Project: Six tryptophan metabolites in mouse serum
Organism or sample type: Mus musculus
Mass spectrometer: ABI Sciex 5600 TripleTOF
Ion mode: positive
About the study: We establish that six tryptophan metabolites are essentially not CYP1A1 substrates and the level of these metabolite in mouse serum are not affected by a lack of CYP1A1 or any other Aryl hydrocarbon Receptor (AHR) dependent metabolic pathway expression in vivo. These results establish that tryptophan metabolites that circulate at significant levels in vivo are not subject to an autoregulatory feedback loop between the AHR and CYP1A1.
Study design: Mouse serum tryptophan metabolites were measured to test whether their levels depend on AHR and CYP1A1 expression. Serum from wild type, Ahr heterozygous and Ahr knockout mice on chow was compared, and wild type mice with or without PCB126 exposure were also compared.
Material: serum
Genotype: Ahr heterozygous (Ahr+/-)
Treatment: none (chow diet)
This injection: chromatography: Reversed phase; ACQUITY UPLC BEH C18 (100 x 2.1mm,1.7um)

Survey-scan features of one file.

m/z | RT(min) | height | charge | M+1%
229.154 | 1.77 | 2.4e3 | - | -
248.149 | 1.81 | 1.6e4 | - | -
203.052 | 1.86 | 2.7e3 | - | -
322.106 | 2.07 | 2.6e3 | - | -
251.063 | 2.12 | 3.0e3 | - | -
455.089 | 2.12 | 2.9e3 | - | -
132.102 | 2.16 | 3.7e4 | 1 | 8
86.096 | 2.16 | 1.9e4 | 1 | 7
386.112 | 2.16 | 5.7e3 | 1 | 21
291.070 | 2.20 | 9.2e3 | 1 | 18
137.045 | 2.20 | 6.5e3 | - | -
136.039 | 2.25 | 2.3e3 | - | -
153.065 | 2.29 | 3.6e3 | 1 | 12
132.101 | 2.38 | 5.0e4 | 1 | 7
86.096 | 2.38 | 1.6e4 | 1 | 7
155.081 | 2.38 | 2.2e3 | - | -
154.083 | 2.38 | 2.1e3 | - | -
160.075 | 2.46 | 3.2e4 | 1 | 12
177.102 | 2.46 | 3.5e3 | 1 | 19
218.138 | 2.76 | 1.9e4 | 1 | 13
294.155 | 2.85 | 3.4e4 | 1 | 15
276.145 | 2.85 | 1.8e4 | 1 | 16
316.137 | 2.85 | 2.9e3 | - | -
326.588 | 2.85 | 2.0e3 | - | -
367.150 | 2.98 | 1.9e3 | - | -
209.092 | 3.02 | 2.8e3 | - | -
378.132 | 3.02 | 2.6e3 | - | -
311.123 | 3.07 | 2.4e4 | - | -
166.085 | 3.11 | 5.4e4 | - | -
120.080 | 3.11 | 5.1e4 | - | -
107.048 | 3.11 | 1.9e3 | - | -
328.139 | 3.24 | 5.2e3 | 1 | 20
310.129 | 3.24 | 2.2e3 | 1 | 16
87.080 | 3.41 | 5.8e3 | - | -
127.073 | 3.41 | 2.1e3 | - | -
205.015 | 3.41 | 2.1e3 | - | -
334.133 | 3.54 | 2.5e3 | - | -
225.074 | 3.58 | 3.5e3 | - | -
217.105 | 3.67 | 3.3e4 | - | -
213.074 | 3.67 | 2.4e3 | - | -
187.094 | 3.76 | 9.1e3 | - | -
232.154 | 3.80 | 6.7e4 | 1 | 14
367.151 | 3.84 | 1.2e4 | - | -
205.097 | 3.89 | 1.0e5 | 1 | 16
159.091 | 3.89 | 6.2e3 | - | -
227.079 | 3.89 | 6.2e3 | - | -
146.060 | 3.89 | 5.9e3 | - | -
188.070 | 3.93 | 1.4e5 | 1 | 21
261.131 | 4.28 | 2.6e4 | - | -
284.206 | 4.28 | 7.5e3 | - | -
275.110 | 4.28 | 6.6e3 | - | -
283.127 | 4.40 | 2.0e3 | - | -
227.089 | 4.45 | 4.2e4 | 1 | 11
231.121 | 4.45 | 1.5e4 | - | -
169.086 | 4.45 | 1.5e4 | - | -
123.080 | 4.45 | 7.0e3 | 1 | 9
245.100 | 4.45 | 6.3e3 | - | -
187.096 | 4.45 | 4.9e3 | - | -
195.063 | 4.53 | 1.2e4 | - | -
137.059 | 4.53 | 2.2e3 | - | -
155.070 | 4.53 | 2.1e3 | - | -
173.080 | 4.58 | 3.9e3 | - | -
295.129 | 4.66 | 1.6e4 | - | -
305.157 | 4.75 | 4.3e4 | - | -
213.073 | 4.75 | 2.7e3 | - | -
319.137 | 4.79 | 5.0e3 | - | -
225.074 | 4.79 | 3.4e3 | - | -
377.146 | 4.92 | 2.1e3 | - | -
275.147 | 4.97 | 2.7e4 | - | -
289.126 | 5.01 | 6.7e3 | 1 | 13
253.105 | 5.01 | 2.4e3 | - | -
246.170 | 5.10 | 7.7e3 | - | -
211.094 | 5.10 | 2.4e3 | - | -
257.100 | 5.14 | 3.0e3 | - | -
144.101 | 5.14 | 2.3e3 | - | -
349.184 | 5.18 | 3.2e4 | - | -
327.201 | 5.18 | 4.8e3 | - | -
363.163 | 5.22 | 3.6e3 | - | -
245.136 | 5.27 | 5.4e3 | 1 | 12
209.079 | 5.31 | 6.7e3 | 1 | 9
227.089 | 5.40 | 1.9e4 | 1 | 11
187.096 | 5.40 | 1.2e4 | 1 | 10
319.173 | 5.44 | 3.7e4 | 1 | 14
342.249 | 5.44 | 5.2e3 | - | -
297.191 | 5.44 | 4.8e3 | - | -
333.152 | 5.48 | 7.0e3 | 1 | 17
241.105 | 5.48 | 2.3e3 | - | -
393.210 | 5.57 | 1.7e4 | - | -
227.089 | 5.57 | 1.0e4 | - | -
187.096 | 5.57 | 5.1e3 | - | -
407.188 | 5.61 | 3.2e3 | - | -
209.079 | 5.66 | 3.2e4 | - | -
123.080 | 5.66 | 4.6e3 | 1 | 12
169.086 | 5.66 | 3.1e3 | - | -
141.090 | 5.66 | 2.8e3 | - | -
151.075 | 5.66 | 2.1e3 | - | -
258.019 | 5.66 | 1.9e3 | - | -
271.116 | 5.70 | 7.7e3 | - | -
231.123 | 5.70 | 5.7e3 | - | -
289.162 | 5.74 | 1.3e4 | 1 | 13
285.131 | 5.79 | 2.1e4 | 1 | 14
227.127 | 5.79 | 7.4e3 | - | -
245.139 | 5.79 | 4.3e3 | - | -
316.061 | 5.79 | 1.9e3 | - | -
547.581 | 5.83 | 7.8e4 | - | -
565.553 | 5.83 | 1.6e4 | - | -
555.243 | 5.83 | 1.2e4 | - | -
842.851 | 5.83 | 6.0e3 | - | -
303.142 | 5.83 | 2.2e3 | - | -
821.369 | 5.87 | 3.4e5 | 2 | 70
820.867 | 5.87 | 1.6e5 | - | -
363.199 | 5.87 | 3.2e4 | - | -
377.178 | 5.92 | 7.6e3 | - | -
438.240 | 5.92 | 2.0e3 | - | -
451.214 | 5.96 | 2.8e3 | - | -
253.105 | 6.05 | 3.6e3 | - | -
840.373 | 6.05 | 2.3e3 | - | -
283.115 | 6.13 | 6.2e3 | 1 | 13
241.105 | 6.13 | 2.2e3 | - | -
333.188 | 6.17 | 1.4e4 | 1 | 16
197.078 | 6.17 | 6.8e3 | - | -
157.086 | 6.17 | 3.5e3 | - | -
311.207 | 6.17 | 2.1e3 | 1 | 17
407.225 | 6.22 | 3.0e4 | 1 | 18
481.262 | 6.22 | 7.5e3 | - | -
402.269 | 6.22 | 4.8e3 | - | -
430.301 | 6.22 | 4.3e3 | - | -
385.243 | 6.22 | 4.2e3 | - | -
255.120 | 6.22 | 2.4e3 | - | -
347.168 | 6.26 | 3.0e3 | 1 | 15
421.204 | 6.30 | 5.1e3 | 1 | 22
241.105 | 6.39 | 2.8e4 | 1 | 12
201.112 | 6.39 | 1.7e4 | 1 | 12
260.185 | 6.43 | 1.0e4 | - | -
255.120 | 6.52 | 3.6e3 | - | -
451.251 | 6.56 | 1.7e4 | 1 | 22
377.215 | 6.56 | 1.6e4 | 1 | 20
446.296 | 6.56 | 3.8e3 | - | -
355.233 | 6.56 | 2.4e3 | - | -
465.230 | 6.61 | 3.9e3 | - | -
303.178 | 6.61 | 2.9e3 | 1 | 12
391.194 | 6.65 | 3.7e3 | 1 | 20
241.104 | 6.74 | 5.3e4 | 1 | 11
201.112 | 6.74 | 7.2e3 | - | -
495.277 | 6.82 | 1.0e4 | 1 | 27
490.321 | 6.82 | 2.1e3 | - | -
473.295 | 6.82 | 2.1e3 | - | -
285.131 | 6.82 | 2.0e3 | - | -
421.241 | 6.91 | 1.5e4 | 1 | 20
223.094 | 6.91 | 5.8e3 | - | -
509.257 | 6.91 | 2.3e3 | - | -
399.259 | 6.91 | 2.3e3 | 1 | 21
416.285 | 6.91 | 2.3e3 | 1 | 24
347.204 | 6.99 | 4.4e3 | 1 | 17
435.220 | 6.99 | 2.3e3 | 1 | 25
109.101 | 7.04 | 3.5e3 | - | -
167.104 | 7.04 | 2.1e3 | - | -
267.120 | 7.08 | 2.2e3 | - | -
539.303 | 7.12 | 7.9e3 | 1 | 30
441.116 | 7.12 | 2.8e3 | 1 | 20
465.266 | 7.21 | 1.2e4 | 1 | 21
460.311 | 7.21 | 2.1e3 | 1 | 22
54.008 | 7.25 | 7.6e3 | 1 | 2
391.230 | 7.34 | 5.6e3 | 1 | 16
171.101 | 7.38 | 7.9e4 | - | -
211.094 | 7.38 | 6.7e4 | - | -
125.096 | 7.38 | 4.4e4 | - | -
153.091 | 7.38 | 7.1e3 | - | -
233.076 | 7.38 | 5.9e3 | - | -
583.329 | 7.38 | 4.2e3 | 1 | 27
283.050 | 7.43 | 6.3e3 | - | -
284.055 | 7.43 | 2.6e3 | - | -
215.128 | 7.47 | 3.5e4 | - | -
509.292 | 7.47 | 1.0e4 | 1 | 27
311.147 | 7.47 | 3.8e3 | - | -
487.312 | 7.47 | 2.1e3 | - | -
504.338 | 7.47 | 2.0e3 | - | -
313.162 | 7.51 | 1.4e4 | 1 | 18
195.098 | 7.51 | 5.1e3 | - | -
255.120 | 7.60 | 6.5e4 | 1 | 13
233.138 | 7.60 | 1.0e4 | - | -
185.114 | 7.60 | 6.8e3 | - | -
518.180 | 7.60 | 5.8e3 | - | -
509.233 | 7.60 | 4.1e3 | - | -
327.076 | 7.60 | 4.0e3 | - | -
277.103 | 7.60 | 2.3e3 | - | -
269.136 | 7.60 | 2.1e3 | - | -
435.256 | 7.64 | 6.2e3 | 1 | 26
313.162 | 7.69 | 1.1e4 | - | -
273.170 | 7.69 | 5.9e3 | - | -
553.319 | 7.73 | 7.2e3 | 1 | 25
977.494 | 7.77 | 1.5e4 | - | -
977.243 | 7.77 | 1.4e4 | 2 | 81
977.997 | 7.77 | 6.4e3 | - | -
982.989 | 7.77 | 6.0e3 | - | -
195.099 | 7.81 | 2.8e3 | - | -
479.283 | 7.90 | 5.2e3 | 1 | 23
311.146 | 7.90 | 1.9e3 | - | -
597.345 | 7.99 | 4.3e3 | 1 | 26
311.147 | 8.16 | 7.8e3 | - | -
